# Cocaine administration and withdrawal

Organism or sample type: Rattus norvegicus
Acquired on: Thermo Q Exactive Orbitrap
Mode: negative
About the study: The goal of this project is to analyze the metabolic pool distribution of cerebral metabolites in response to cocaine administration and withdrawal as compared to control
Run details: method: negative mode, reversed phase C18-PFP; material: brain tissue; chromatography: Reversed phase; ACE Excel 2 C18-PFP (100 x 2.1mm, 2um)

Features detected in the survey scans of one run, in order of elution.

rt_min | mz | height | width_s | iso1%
4.88 | 383.3 | 7.4e3 | 2 | -
4.88 | 180.2 | 7.2e3 | 3 | -
4.88 | 355.1 | 7.0e3 | 8 | -
4.89 | 397.3 | 4.8e4 | 2 | 32
4.89 | 416.3 | 1.8e4 | 2 | -
4.89 | 481.1 | 1.5e4 | 3 | 25
4.89 | 357.0 | 1.3e4 | 3 | -
4.89 | 499.8 | 1.1e4 | 1 | -
4.89 | 491.3 | 1.1e4 | 2 | -
4.90 | 229.1 | 3.3e4 | 2 | -
4.90 | 503.1 | 8.6e3 | 2 | -
4.90 | 930.7 | 7.3e3 | 2 | -
4.90 | 381.2 | 4.5e4 | 2 | 17
4.90 | 380.2 | 2.3e4 | 2 | -
4.90 | 236.1 | 2.2e4 | 2 | -
4.90 | 303.2 | 1.2e4 | 2 | -
4.90 | 257.2 | 8.4e3 | 2 | -
4.90 | 950.4 | 7.7e3 | 3 | -
4.91 | 187.2 | 1.4e4 | 3 | -
4.91 | 195.1 | 1.2e4 | 2 | -
4.91 | 972.7 | 9.1e3 | 2 | -
4.91 | 566.4 | 6.9e3 | 3 | -
4.91 | 307.2 | 6.9e3 | 2 | -
4.91 | 287.0 | 6.8e3 | 2 | -
4.91 | 302.4 | 6.8e3 | 2 | -
4.91 | 520.5 | 6.0e3 | 5 | -
4.92 | 883.5 | 7.9e3 | 3 | -
4.92 | 909.5 | 6.3e3 | 4 | -
4.92 | 183.1 | 1.8e4 | 2 | -
4.92 | 975.6 | 1.6e4 | 1 | 19
4.92 | 311.3 | 1.5e4 | 6 | 33
4.92 | 921.2 | 1.0e4 | 3 | -
4.92 | 483.2 | 9.3e3 | 5 | -
4.92 | 536.4 | 8.4e3 | 3 | -
4.92 | 390.2 | 7.2e3 | 3 | -
4.93 | 171.2 | 5.2e4 | 2 | 12
4.93 | 297.2 | 3.0e4 | 2 | 20
4.93 | 848.4 | 1.6e4 | 1 | -
4.93 | 535.4 | 1.2e4 | 3 | -
4.93 | 904.6 | 1.2e4 | 1 | -
4.93 | 228.7 | 9.1e3 | 10 | -
4.93 | 391.1 | 7.1e3 | 7 | -
4.93 | 565.4 | 6.8e3 | 4 | -
4.93 | 360.3 | 6.2e3 | 3 | -
4.93 | 911.2 | 6.0e3 | 4 | -
4.94 | 376.3 | 3.3e4 | 2 | 41
4.94 | 931.8 | 6.8e3 | 3 | -
4.95 | 250.2 | 2.0e4 | 2 | -
4.95 | 253.2 | 1.5e4 | 2 | 23
4.95 | 371.2 | 1.0e4 | 3 | -
4.95 | 487.8 | 7.3e3 | 5 | -
4.95 | 897.0 | 6.1e3 | 3 | -
4.96 | 339.3 | 2.7e4 | 2 | -
4.96 | 319.3 | 2.1e4 | 2 | -
4.96 | 457.4 | 6.3e3 | 4 | -
4.96 | 169.1 | 6.1e3 | 3 | -
4.97 | 487.2 | 1.1e4 | 3 | -
4.97 | 207.0 | 9.1e3 | 4 | -
4.97 | 344.3 | 7.4e3 | 6 | -
4.97 | 813.4 | 6.6e3 | 3 | -
4.97 | 358.3 | 6.6e3 | 2 | -
4.97 | 285.3 | 6.5e3 | 4 | -
4.98 | 449.1 | 2.9e4 | 2 | 42
4.98 | 474.6 | 2.2e4 | 2 | -
4.98 | 400.4 | 1.7e4 | 3 | -
4.98 | 369.1 | 1.7e4 | 2 | -
4.98 | 519.3 | 1.5e4 | 5 | 47
4.98 | 399.2 | 1.3e4 | 2 | -
4.98 | 990.6 | 9.6e3 | 3 | -
4.98 | 207.3 | 7.3e3 | 4 | -
4.98 | 484.6 | 7.1e3 | 3 | -
4.98 | 389.2 | 7.0e3 | 10 | -
4.98 | 862.6 | 6.7e3 | 3 | -
4.98 | 879.9 | 6.4e3 | 5 | -
4.99 | 497.3 | 3.7e4 | 3 | -
4.99 | 519.2 | 1.9e4 | 3 | 35
4.99 | 536.4 | 1.4e4 | 2 | 34
4.99 | 277.3 | 1.2e4 | 2 | -
4.99 | 625.1 | 7.0e3 | 4 | -
4.99 | 361.2 | 6.7e3 | 3 | -
4.99 | 195.2 | 3.0e4 | 2 | 12
4.99 | 248.2 | 2.3e4 | 3 | -
4.99 | 325.2 | 1.6e4 | 3 | -
4.99 | 322.3 | 6.4e3 | 3 | -
4.99 | 559.2 | 6.2e3 | 3 | -
4.99 | 326.3 | 6.1e3 | 4 | -
4.99 | 347.2 | 6.0e3 | 2 | -
5.00 | 422.3 | 3.3e4 | 2 | -
5.00 | 510.8 | 3.0e4 | 1 | -
5.00 | 464.3 | 2.0e4 | 2 | 41
5.00 | 343.4 | 1.9e4 | 2 | -
5.00 | 803.3 | 1.7e4 | 2 | 52
5.00 | 783.4 | 1.3e4 | 3 | -
5.00 | 923.8 | 1.2e4 | 2 | -
5.00 | 825.2 | 9.7e3 | 3 | -
5.00 | 485.2 | 8.2e3 | 3 | -
5.00 | 846.3 | 7.8e3 | 2 | -
5.00 | 761.0 | 7.1e3 | 3 | -
5.00 | 507.3 | 6.8e3 | 6 | -
5.00 | 500.2 | 6.7e3 | 3 | -
5.00 | 594.5 | 6.6e3 | 2 | -
5.00 | 848.4 | 6.4e3 | 2 | -
5.00 | 898.9 | 6.1e3 | 3 | -
5.00 | 868.9 | 6.1e3 | 8 | -
5.01 | 915.1 | 1.9e4 | 2 | -
5.01 | 876.5 | 9.5e3 | 4 | 86
5.01 | 510.3 | 8.6e3 | 6 | -
5.01 | 869.5 | 7.9e3 | 3 | -
5.01 | 437.3 | 7.2e3 | 2 | -
5.01 | 809.5 | 4.6e4 | 2 | 45
5.01 | 453.1 | 2.4e4 | 2 | 30
5.01 | 383.3 | 1.4e4 | 3 | -
5.01 | 903.1 | 1.4e4 | 3 | -
5.01 | 859.6 | 1.1e4 | 3 | -
5.01 | 444.4 | 9.0e3 | 5 | -
5.01 | 831.2 | 8.8e3 | 6 | 65
5.01 | 926.1 | 7.5e3 | 2 | -
5.01 | 596.3 | 6.8e3 | 4 | -
5.02 | 239.1 | 3.8e4 | 2 | -
5.02 | 943.3 | 3.4e4 | 2 | 41
5.02 | 257.2 | 3.4e4 | 2 | 18
5.02 | 492.1 | 2.8e4 | 2 | 45
5.02 | 292.1 | 2.2e4 | 2 | -
5.02 | 539.0 | 2.0e4 | 3 | 30
5.02 | 429.3 | 1.9e4 | 3 | 35
5.02 | 334.3 | 1.8e4 | 3 | -
5.02 | 921.3 | 1.7e4 | 2 | -
5.02 | 596.9 | 1.6e4 | 3 | -
5.02 | 513.0 | 1.6e4 | 2 | -
5.02 | 859.3 | 1.5e4 | 5 | 71
5.02 | 313.3 | 1.4e4 | 5 | -
5.02 | 552.9 | 1.4e4 | 2 | -
5.02 | 965.5 | 1.3e4 | 1 | -
5.02 | 505.1 | 1.2e4 | 3 | -
5.02 | 927.0 | 1.1e4 | 2 | -
5.02 | 506.3 | 8.3e3 | 3 | -
5.02 | 896.6 | 7.1e3 | 3 | -
5.02 | 901.4 | 6.8e3 | 1 | -
5.02 | 937.2 | 6.5e3 | 2 | -
5.03 | 211.2 | 2.8e4 | 2 | 20
5.03 | 447.1 | 2.4e4 | 2 | -
5.03 | 995.6 | 2.1e4 | 2 | -
5.03 | 217.2 | 1.0e4 | 2 | -
5.03 | 530.6 | 1.0e4 | 4 | -
5.03 | 619.1 | 9.9e3 | 3 | -
5.03 | 505.5 | 9.6e3 | 4 | -
5.03 | 215.2 | 9.5e3 | 4 | -
5.03 | 999.4 | 7.8e3 | 7 | -
5.03 | 541.2 | 7.8e3 | 4 | -
5.03 | 473.3 | 7.5e3 | 5 | -
5.03 | 895.1 | 6.3e3 | 5 | -
5.04 | 279.2 | 4.8e4 | 2 | 21
5.04 | 227.1 | 4.7e4 | 2 | -
5.04 | 449.2 | 3.3e4 | 2 | -
5.04 | 341.3 | 2.6e4 | 3 | -
5.04 | 440.5 | 7.6e3 | 2 | -
5.04 | 416.2 | 7.6e3 | 6 | -
5.04 | 300.1 | 7.5e3 | 3 | -
5.04 | 127.1 | 6.8e3 | 2 | -
5.04 | 170.2 | 6.5e3 | 3 | -
5.04 | 986.5 | 6.1e3 | 4 | -
5.04 | 235.2 | 3.7e4 | 3 | 24
5.04 | 285.0 | 3.1e4 | 2 | -
5.04 | 299.1 | 2.0e4 | 2 | -
5.04 | 974.0 | 1.2e4 | 3 | -
5.04 | 266.6 | 1.0e4 | 3 | -
5.04 | 899.4 | 7.9e3 | 3 | -
5.04 | 667.0 | 7.1e3 | 2 | -
5.04 | 653.2 | 6.8e3 | 3 | -
5.04 | 365.3 | 6.5e3 | 4 | -
5.04 | 826.5 | 6.3e3 | 1 | 43
5.05 | 607.3 | 1.9e4 | 3 | 34
5.05 | 392.7 | 1.9e4 | 1 | -
5.05 | 531.3 | 1.7e4 | 3 | 40
5.05 | 417.1 | 1.6e4 | 2 | -
5.05 | 309.2 | 1.3e4 | 5 | -
5.05 | 509.3 | 1.0e4 | 2 | -
5.05 | 640.7 | 9.7e3 | 2 | -
5.05 | 403.3 | 8.7e3 | 5 | -
5.05 | 979.2 | 8.0e3 | 3 | -
5.05 | 511.3 | 7.4e3 | 3 | -
5.05 | 882.1 | 6.6e3 | 3 | -
5.06 | 940.9 | 1.3e4 | 3 | -
5.06 | 274.1 | 7.3e3 | 2 | -
5.06 | 316.1 | 4.2e4 | 2 | -
5.06 | 335.2 | 1.5e4 | 5 | -
5.06 | 230.2 | 1.5e4 | 1 | -
5.06 | 206.2 | 1.5e4 | 2 | -
5.06 | 876.4 | 1.3e4 | 3 | -
5.06 | 358.1 | 1.2e4 | 2 | -
5.06 | 924.2 | 1.1e4 | 3 | -
5.06 | 863.8 | 9.9e3 | 3 | -
5.06 | 560.4 | 8.1e3 | 4 | -
5.06 | 419.1 | 8.0e3 | 4 | -
5.06 | 373.2 | 7.9e3 | 8 | -
5.06 | 910.1 | 7.4e3 | 4 | -
5.06 | 855.9 | 6.9e3 | 3 | -
5.06 | 998.0 | 6.7e3 | 3 | -
5.07 | 267.3 | 4.2e4 | 2 | -
5.07 | 291.2 | 1.8e4 | 9 | -
5.07 | 657.3 | 1.6e4 | 2 | -
5.07 | 353.1 | 1.5e4 | 3 | -
5.07 | 342.3 | 9.3e3 | 2 | -
5.07 | 459.4 | 8.3e3 | 5 | -
5.07 | 706.5 | 6.7e3 | 2 | -
5.07 | 613.4 | 6.3e3 | 3 | -
5.07 | 934.6 | 6.2e3 | 2 | -
5.07 | 438.2 | 6.2e3 | 6 | -
5.08 | 462.9 | 4.8e4 | 2 | -
5.08 | 194.1 | 4.1e4 | 2 | -
5.08 | 524.7 | 2.7e4 | 2 | 38
5.08 | 185.1 | 2.4e4 | 3 | 23
5.08 | 361.1 | 2.2e4 | 2 | -
5.08 | 205.2 | 1.1e4 | 4 | -
5.08 | 497.2 | 8.1e3 | 5 | -
5.08 | 984.3 | 6.8e3 | 1 | -
5.08 | 948.2 | 6.2e3 | 5 | -
5.08 | 385.3 | 1.7e4 | 2 | -
5.08 | 413.3 | 1.4e4 | 5 | -
5.08 | 930.0 | 8.5e3 | 3 | -
5.08 | 460.4 | 7.6e3 | 13 | -
5.08 | 518.2 | 7.5e3 | 6 | -
5.08 | 633.3 | 7.4e3 | 8 | -
5.08 | 414.3 | 7.1e3 | 6 | -
5.08 | 655.3 | 6.6e3 | 3 | 61
5.08 | 547.2 | 6.5e3 | 2 | -
5.09 | 209.2 | 2.3e4 | 2 | -
5.09 | 654.8 | 8.3e3 | 5 | -
5.09 | 412.4 | 7.8e3 | 4 | -
5.09 | 571.1 | 7.6e3 | 6 | -
5.09 | 881.4 | 7.3e3 | 9 | -
5.10 | 479.3 | 1.5e4 | 2 | -
5.10 | 480.3 | 7.9e3 | 4 | -
5.10 | 370.8 | 6.9e3 | 6 | -
5.11 | 265.2 | 2.3e4 | 3 | 28
5.11 | 430.2 | 1.4e4 | 5 | -
5.11 | 993.3 | 8.0e3 | 2 | 87
5.11 | 680.3 | 6.9e3 | 3 | -
5.11 | 173.0 | 6.7e3 | 4 | -
5.11 | 972.6 | 6.4e3 | 3 | -
5.11 | 423.2 | 6.1e3 | 4 | -
5.11 | 315.3 | 3.3e4 | 1 | -
5.11 | 900.5 | 2.2e4 | 3 | -
5.11 | 487.1 | 1.5e4 | 2 | -
5.11 | 609.4 | 8.8e3 | 6 | -
5.11 | 363.0 | 7.8e3 | 3 | -
5.11 | 349.2 | 6.7e3 | 4 | -
5.11 | 833.7 | 6.6e3 | 4 | -
5.11 | 733.2 | 6.3e3 | 11 | -
5.11 | 529.2 | 6.2e3 | 10 | -
5.12 | 463.3 | 2.7e4 | 2 | -
5.12 | 301.0 | 2.4e4 | 3 | 33
5.12 | 336.3 | 9.6e3 | 3 | -
5.12 | 396.3 | 8.9e3 | 2 | -
5.12 | 432.3 | 8.5e3 | 3 | -
5.12 | 549.6 | 7.3e3 | 4 | -
5.12 | 786.0 | 7.2e3 | 3 | -
5.12 | 578.9 | 6.4e3 | 8 | -
5.13 | 329.3 | 3.7e4 | 2 | -
5.13 | 703.1 | 1.4e4 | 2 | 40
5.13 | 927.4 | 1.1e4 | 2 | -
5.13 | 420.4 | 1.1e4 | 3 | -
5.13 | 764.6 | 9.3e3 | 5 | -
5.13 | 904.4 | 8.8e3 | 9 | 52
5.13 | 725.2 | 8.1e3 | 2 | 48
5.13 | 526.2 | 7.5e3 | 5 | -
5.13 | 337.2 | 2.3e4 | 3 | -
5.13 | 498.4 | 1.7e4 | 4 | -
5.13 | 951.2 | 1.5e4 | 5 | -
5.13 | 288.2 | 1.3e4 | 2 | -
5.13 | 476.4 | 1.2e4 | 3 | -
5.13 | 233.2 | 1.2e4 | 2 | -
5.13 | 997.3 | 9.7e3 | 2 | 59
5.13 | 821.6 | 9.6e3 | 6 | -
5.13 | 784.4 | 9.0e3 | 5 | -
5.13 | 362.2 | 7.3e3 | 5 | -
5.13 | 205.0 | 6.6e3 | 6 | -
5.14 | 679.2 | 3.8e4 | 2 | -
5.14 | 290.2 | 3.1e4 | 2 | -
5.14 | 740.5 | 2.9e4 | 2 | -
5.14 | 701.1 | 1.6e4 | 2 | 49
5.14 | 717.3 | 1.1e4 | 2 | -
5.14 | 715.4 | 1.0e4 | 2 | -
5.14 | 742.3 | 9.8e3 | 7 | -
5.14 | 959.0 | 9.7e3 | 4 | -
5.14 | 755.3 | 9.5e3 | 2 | -
5.14 | 722.6 | 8.8e3 | 2 | -
5.14 | 514.6 | 8.4e3 | 5 | -
5.14 | 354.3 | 8.3e3 | 7 | -
5.14 | 785.1 | 7.7e3 | 6 | -
5.14 | 444.4 | 7.4e3 | 4 | -
5.14 | 914.7 | 6.3e3 | 4 | -
5.14 | 971.2 | 6.1e3 | 4 | -
5.15 | 448.4 | 2.0e4 | 2 | -
5.15 | 479.4 | 1.5e4 | 2 | -
5.15 | 305.2 | 1.4e4 | 2 | -
5.15 | 449.4 | 1.3e4 | 2 | -
5.15 | 493.1 | 1.3e4 | 3 | -
5.15 | 513.3 | 1.0e4 | 3 | -
5.15 | 304.3 | 1.0e4 | 2 | -
5.15 | 380.3 | 9.1e3 | 1 | -
5.15 | 515.3 | 8.7e3 | 2 | -
5.15 | 228.7 | 8.2e3 | 4 | -
5.15 | 514.1 | 7.8e3 | 4 | -
5.15 | 774.8 | 7.7e3 | 1 | -
5.15 | 762.3 | 7.3e3 | 4 | -
5.15 | 763.0 | 6.8e3 | 7 | -
5.15 | 408.4 | 6.7e3 | 2 | -
5.15 | 450.4 | 6.6e3 | 6 | -
5.15 | 236.3 | 6.0e3 | 3 | -
5.15 | 457.3 | 3.7e4 | 3 | 37
5.15 | 267.2 | 3.6e4 | 2 | -
5.15 | 402.2 | 2.8e4 | 3 | -
5.15 | 475.3 | 1.9e4 | 3 | -
5.15 | 952.4 | 1.2e4 | 4 | 49
5.15 | 555.3 | 7.9e3 | 4 | -
5.15 | 348.3 | 7.8e3 | 2 | -
5.15 | 806.8 | 7.0e3 | 4 | -
5.15 | 507.2 | 6.7e3 | 3 | -
5.15 | 912.7 | 6.6e3 | 4 | -
5.16 | 319.3 | 4.1e4 | 6 | -
5.16 | 320.3 | 2.2e4 | 2 | -
5.16 | 950.5 | 1.1e4 | 2 | -
5.16 | 889.2 | 1.1e4 | 4 | -
5.16 | 920.2 | 9.1e3 | 3 | -
5.16 | 518.8 | 8.1e3 | 4 | -
5.16 | 802.1 | 7.6e3 | 4 | -
5.16 | 931.5 | 7.3e3 | 5 | -
5.16 | 724.1 | 7.0e3 | 2 | -
5.16 | 506.3 | 6.7e3 | 2 | -
5.16 | 608.6 | 6.3e3 | 2 | -
5.16 | 631.4 | 6.1e3 | 7 | -
5.17 | 470.3 | 3.0e4 | 3 | 30
5.17 | 229.0 | 2.4e4 | 7 | -
5.17 | 445.6 | 2.2e4 | 2 | -
5.17 | 381.3 | 2.1e4 | 2 | -
5.17 | 512.8 | 1.9e4 | 3 | -
5.17 | 113.0 | 1.5e4 | 8 | -
5.17 | 716.5 | 1.3e4 | 5 | -
5.17 | 699.6 | 1.1e4 | 2 | -
5.17 | 803.1 | 1.1e4 | 2 | -
5.17 | 378.3 | 1.1e4 | 4 | -
5.17 | 509.2 | 9.6e3 | 3 | -
5.17 | 648.6 | 9.5e3 | 2 | -
5.17 | 488.2 | 9.3e3 | 5 | -
5.17 | 751.6 | 7.5e3 | 5 | -
5.17 | 749.3 | 6.5e3 | 8 | -
5.17 | 609.5 | 6.3e3 | 3 | -
5.17 | 705.2 | 3.7e4 | 2 | -
5.17 | 429.0 | 2.6e4 | 2 | -
5.17 | 203.2 | 1.5e4 | 3 | -
5.17 | 769.2 | 1.4e4 | 2 | -
5.17 | 895.8 | 1.3e4 | 2 | -
5.17 | 743.4 | 1.3e4 | 4 | -
5.17 | 344.5 | 1.1e4 | 3 | -
5.17 | 727.3 | 1.1e4 | 5 | -
5.17 | 245.1 | 1.1e4 | 5 | -
5.17 | 788.7 | 1.0e4 | 2 | 79
5.17 | 425.2 | 8.9e3 | 2 | -
5.17 | 975.4 | 8.8e3 | 5 | -
5.17 | 811.5 | 8.5e3 | 4 | -
5.18 | 428.4 | 2.2e4 | 3 | -
5.18 | 766.4 | 1.9e4 | 2 | -
5.18 | 315.0 | 1.4e4 | 2 | -
5.18 | 264.3 | 1.3e4 | 3 | -
5.18 | 384.4 | 1.2e4 | 2 | -
5.18 | 741.2 | 1.1e4 | 2 | -
5.18 | 163.1 | 8.8e3 | 5 | -
5.18 | 360.9 | 7.3e3 | 3 | -
5.18 | 911.8 | 7.1e3 | 6 | -
5.19 | 263.2 | 3.8e4 | 2 | -
5.19 | 235.2 | 1.8e4 | 6 | -
5.19 | 385.2 | 1.5e4 | 3 | -
5.19 | 649.4 | 1.4e4 | 4 | -
5.19 | 811.1 | 1.2e4 | 4 | -
5.19 | 442.4 | 9.1e3 | 3 | -
5.19 | 590.4 | 7.2e3 | 3 | -
5.19 | 407.3 | 6.6e3 | 2 | -
5.19 | 370.2 | 2.0e4 | 2 | -
5.19 | 417.2 | 1.5e4 | 4 | -
5.19 | 433.3 | 1.5e4 | 2 | 42
5.19 | 289.1 | 1.3e4 | 1 | -
5.19 | 414.4 | 1.1e4 | 4 | -
5.19 | 799.9 | 7.5e3 | 2 | -
5.19 | 390.2 | 6.9e3 | 2 | -
5.19 | 673.2 | 6.2e3 | 3 | -
5.20 | 267.2 | 2.9e4 | 2 | -
5.20 | 563.2 | 2.0e4 | 4 | 41
5.20 | 821.3 | 1.1e4 | 3 | -
5.20 | 915.3 | 1.0e4 | 2 | -
5.20 | 334.9 | 9.8e3 | 4 | -
5.20 | 401.2 | 7.4e3 | 2 | -
5.20 | 809.1 | 6.9e3 | 3 | -
5.20 | 687.5 | 6.6e3 | 6 | -
5.21 | 387.2 | 1.8e4 | 4 | -
5.21 | 541.4 | 1.5e4 | 2 | -
5.21 | 195.2 | 1.4e4 | 2 | -
5.21 | 388.2 | 1.1e4 | 2 | -
5.21 | 739.5 | 1.1e4 | 2 | -
5.21 | 837.6 | 8.9e3 | 2 | -
